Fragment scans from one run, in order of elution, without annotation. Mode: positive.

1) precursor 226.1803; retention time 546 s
(81.070 2541),
(83.086 2361),
(95.086 2068),
(97.101 1586),
(107.086 1891),
(121.101 1705),
(163.148 3154),
(180.175 7304),
(181.159 1150),
(226.180 9999)

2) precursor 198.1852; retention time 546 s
(81.070 2153),
(83.086 4975),
(95.086 2141),
(97.065 1880),
(97.101 4104),
(107.086 2124),
(121.101 2147),
(163.148 6860),
(181.159 3816),
(198.185 9999)

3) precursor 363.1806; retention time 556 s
(197.132 3896),
(225.128 3808),
(243.138 4367),
(271.133 5126),
(285.149 4709),
(285.185 3488),
(303.159 5986),
(331.154 5229),
(345.170 4150),
(363.179 9999)

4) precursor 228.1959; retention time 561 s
(81.070 4143),
(83.086 4035),
(95.086 9999),
(97.101 2986),
(109.101 6850),
(119.086 1876),
(133.101 2303),
(175.148 7675),
(193.159 3335),
(228.196 1463)

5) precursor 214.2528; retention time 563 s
(102.001 9999),
(214.253 6786)

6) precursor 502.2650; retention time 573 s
(81.070 2541),
(109.065 3776),
(141.091 3877),
(169.086 1716),
(206.117 1566),
(224.128 9999),
(238.144 3401),
(252.124 2127),
(316.175 2362),
(484.254 9638)

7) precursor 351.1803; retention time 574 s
(83.049 6788),
(213.128 7183),
(241.122 6007),
(251.127 7284),
(259.133 7560),
(273.149 8577),
(291.159 5835),
(301.143 6317),
(319.154 8395),
(351.181 9999)

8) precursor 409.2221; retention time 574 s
(133.101 8743),
(171.117 9167),
(229.123 9726),
(285.148 7401),
(299.164 9999),
(303.159 8111),
(317.175 8061),
(331.190 7647),
(359.185 8002),
(377.201 7483)

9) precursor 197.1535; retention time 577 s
(81.070 886),
(83.086 500),
(95.086 1265),
(97.101 578),
(109.065 921),
(109.101 858),
(123.080 1548),
(127.075 1940),
(151.148 788),
(197.154 9999)

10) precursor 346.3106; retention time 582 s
(100.112 219),
(114.128 3364),
(135.080 297),
(191.107 204),
(233.190 4081),
(234.185 190),
(265.143 375),
(284.295 324),
(328.297 234),
(346.310 9999)

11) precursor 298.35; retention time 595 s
(85.101 66),
(267.999 99),
(282.053 64),
(284.031 252),
(298.346 9999)

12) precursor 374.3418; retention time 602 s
(85.101 1175),
(114.128 1052),
(126.128 198),
(127.148 116),
(135.080 289),
(166.123 235),
(248.201 171),
(261.221 213),
(292.263 170),
(374.341 9999)

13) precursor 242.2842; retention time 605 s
(88.076 311),
(200.201 1048),
(201.204 5478),
(242.284 9999)

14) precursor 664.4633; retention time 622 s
(87.044 2109),
(89.060 9999),
(121.065 2773),
(133.086 6308),
(147.080 1767),
(165.091 1356),
(177.112 2154),
(233.190 2641),
(277.216 4287),
(647.434 1255)

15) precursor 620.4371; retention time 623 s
(87.044 2030),
(89.060 9999),
(121.065 3977),
(133.086 7919),
(165.091 2329),
(177.113 2527),
(233.190 3869),
(277.216 5205),
(328.299 2042),
(603.413 2157)

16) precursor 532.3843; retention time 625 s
(89.060 9999),
(121.065 4245),
(133.086 6620),
(147.080 1864),
(165.091 3432),
(177.112 1855),
(233.190 2344),
(277.216 4196),
(403.232 3796),
(515.359 2522)

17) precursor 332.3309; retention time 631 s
(91.054 4038),
(240.268 2424),
(332.331 9999)

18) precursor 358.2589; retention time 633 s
(84.044 3322),
(95.086 478),
(98.060 2553),
(116.071 5632),
(144.066 9999),
(158.081 2814),
(159.065 670),
(176.092 6137),
(358.257 675)

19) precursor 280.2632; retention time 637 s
(81.070 8870),
(83.086 4989),
(95.086 9999),
(97.101 3835),
(109.101 6366),
(123.117 3279),
(133.101 4104),
(245.226 6432),
(263.237 6164),
(280.261 4074)

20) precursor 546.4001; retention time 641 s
(85.101 2441),
(89.060 9999),
(121.065 3618),
(133.086 7641),
(165.091 2780),
(177.112 2184),
(247.206 2683),
(291.232 4096),
(403.233 2024),
(529.373 2372)

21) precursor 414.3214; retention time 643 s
(85.101 2088),
(89.060 4650),
(93.070 720),
(121.065 6625),
(133.086 2492),
(165.091 4558),
(209.117 1240),
(271.154 9999),
(397.295 696),
(414.318 1202)

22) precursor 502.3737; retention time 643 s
(85.101 2174),
(89.060 9999),
(121.065 5512),
(133.086 6943),
(165.091 4362),
(177.112 2062),
(247.205 2092),
(291.232 3855),
(359.207 4895),
(485.347 2590)

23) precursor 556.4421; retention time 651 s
(85.101 1709),
(87.044 524),
(89.060 9999),
(117.091 642),
(133.086 5829),
(177.112 1910),
(257.247 774),
(301.273 465),
(371.228 534),
(539.415 925)

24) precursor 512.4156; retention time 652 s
(85.101 1786),
(89.060 9999),
(97.101 427),
(117.091 535),
(133.086 5527),
(177.112 1769),
(257.247 806),
(301.273 507),
(327.201 898),
(495.389 1371)

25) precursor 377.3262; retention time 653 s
(85.101 4272),
(89.060 9999),
(107.070 727),
(133.086 4970),
(151.096 801),
(177.112 826),
(195.123 4792)

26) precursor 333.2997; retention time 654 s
(85.101 5293),
(89.060 9999),
(107.070 606),
(133.086 2351),
(151.097 5898),
(283.242 1481)

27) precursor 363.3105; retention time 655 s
(85.101 1737),
(89.060 9999),
(107.070 655),
(133.086 3918),
(151.097 613),
(177.113 744),
(195.123 2125),
(251.047 425),
(322.229 539)

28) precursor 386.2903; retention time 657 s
(84.045 3694),
(95.086 717),
(98.060 2221),
(116.071 5517),
(144.066 9999),
(158.081 2732),
(159.065 734),
(176.092 6768),
(345.225 550),
(386.286 1637)

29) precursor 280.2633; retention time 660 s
(81.070 7562),
(83.086 4921),
(95.086 9999),
(97.101 4323),
(109.101 6942),
(123.117 4505),
(133.101 3405),
(245.226 7224),
(263.237 9968),
(280.262 9623)

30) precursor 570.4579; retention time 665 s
(85.101 1681),
(87.044 513),
(89.060 9999),
(117.091 665),
(133.086 5834),
(177.113 2184),
(227.201 1963),
(271.263 705),
(371.228 766),
(553.435 989)

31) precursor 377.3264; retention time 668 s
(85.101 1307),
(89.060 9999),
(107.070 1119),
(133.086 3708),
(151.095 596),
(177.113 622),
(195.123 2395),
(336.245 989)

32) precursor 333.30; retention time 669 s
(85.101 1481),
(89.060 9999),
(107.070 816),
(133.086 1932),
(151.097 4155)

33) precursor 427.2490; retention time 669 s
(107.086 504),
(109.101 411),
(159.009 9999),
(231.138 650),
(241.873 414),
(341.213 6093),
(427.248 5873)

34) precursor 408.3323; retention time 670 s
(85.101 788),
(89.060 1400),
(117.055 9999),
(163.097 608),
(223.118 1558),
(257.248 408)

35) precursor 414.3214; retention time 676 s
(84.045 3281),
(95.086 515),
(98.060 2265),
(116.071 5468),
(144.066 9999),
(158.081 3054),
(159.065 651),
(176.092 6620),
(414.324 514)

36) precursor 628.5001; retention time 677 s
(85.101 1521),
(87.044 627),
(89.060 9999),
(97.101 505),
(117.091 640),
(133.086 5659),
(177.112 1819),
(285.279 544),
(415.256 526),
(611.475 778)

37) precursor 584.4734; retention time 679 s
(85.101 1535),
(87.044 489),
(89.060 9999),
(97.101 600),
(117.091 523),
(133.086 6108),
(177.112 1842),
(285.279 599),
(371.228 660),
(567.448 1095)

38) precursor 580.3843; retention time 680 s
(81.070 4038),
(95.086 6420),
(137.132 5273),
(155.107 5878),
(155.143 4221),
(247.206 3278),
(265.216 7348),
(316.175 9999),
(334.274 5063),
(580.385 8349)

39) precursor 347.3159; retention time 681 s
(85.101 1645),
(89.060 9999),
(107.070 666),
(133.086 1731),
(151.097 3008)

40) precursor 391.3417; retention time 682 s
(85.101 1473),
(89.060 9999),
(107.071 606),
(133.086 4123),
(151.097 613),
(195.123 2710),
(350.260 1236)

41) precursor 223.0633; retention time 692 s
(158.973 1747),
(163.837 1686),
(166.919 1710),
(223.064 9999)

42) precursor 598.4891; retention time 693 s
(85.101 1609),
(89.060 9999),
(97.101 809),
(117.091 596),
(133.086 5444),
(177.112 1755),
(299.294 742),
(371.228 613),
(581.461 871)

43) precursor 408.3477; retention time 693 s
(84.081 565),
(112.076 9999),
(126.091 1687),
(144.102 9975)

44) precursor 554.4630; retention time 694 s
(85.101 1777),
(89.060 9999),
(97.101 713),
(117.091 465),
(133.086 6669),
(177.112 2057),
(299.295 586),
(327.202 760),
(537.439 1323)

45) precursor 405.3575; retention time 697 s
(85.101 1236),
(89.060 9999),
(133.086 4475),
(195.123 2063),
(289.215 582)

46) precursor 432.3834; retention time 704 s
(81.070 906),
(93.070 9999),
(98.096 1330),
(107.086 915),
(110.097 1965),
(133.101 8036),
(150.128 1316),
(151.112 7338),
(168.139 4360),
(282.278 1911)

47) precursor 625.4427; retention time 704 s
(81.070 1269),
(95.086 2408),
(109.101 2206),
(155.106 1964),
(275.236 1326),
(293.248 2861),
(316.175 3835),
(362.305 2115),
(426.251 1278),
(608.415 9999)

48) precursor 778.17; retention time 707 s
(91.057 9999),
(167.056 3733),
(225.043 4016),
(285.009 2617),
(299.061 9398),
(344.976 3957),
(355.070 5410),
(415.037 3796),
(418.995 6035),
(489.055 3667)

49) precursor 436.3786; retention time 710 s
(95.086 1561),
(97.101 735),
(140.107 4221),
(172.133 9999)

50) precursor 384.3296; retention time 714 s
(81.070 6617),
(83.086 3967),
(95.086 7132),
(97.101 4313),
(109.101 5290),
(121.102 2953),
(123.117 3680),
(301.289 5542),
(319.300 9999),
(336.326 5350)

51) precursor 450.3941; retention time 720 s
(95.086 453),
(109.101 1091),
(137.096 511),
(154.123 6840),
(186.149 9999),
(418.370 492),
(450.393 1526)

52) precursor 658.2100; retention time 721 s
(91.057 2705),
(227.200 3833),
(237.079 9999),
(253.075 3713),
(285.012 722),
(299.062 2512),
(355.071 6806),
(371.101 831),
(511.344 688),
(604.198 655)

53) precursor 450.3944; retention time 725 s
(109.101 956),
(154.123 5937),
(186.149 9999),
(450.396 1406)

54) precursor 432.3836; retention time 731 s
(91.054 2250),
(93.070 3552),
(95.085 460),
(119.086 8095),
(136.112 9999),
(138.128 451),
(151.112 3396),
(168.138 4792),
(400.358 875)

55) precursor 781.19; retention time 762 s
(91.057 1359),
(214.835 394),
(285.011 516),
(356.075 422),
(357.071 464),
(358.072 393),
(361.026 757),
(481.739 494),
(537.635 383),
(781.187 9999)

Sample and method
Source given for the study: environmental samples
Instrument: Q Exactive
Run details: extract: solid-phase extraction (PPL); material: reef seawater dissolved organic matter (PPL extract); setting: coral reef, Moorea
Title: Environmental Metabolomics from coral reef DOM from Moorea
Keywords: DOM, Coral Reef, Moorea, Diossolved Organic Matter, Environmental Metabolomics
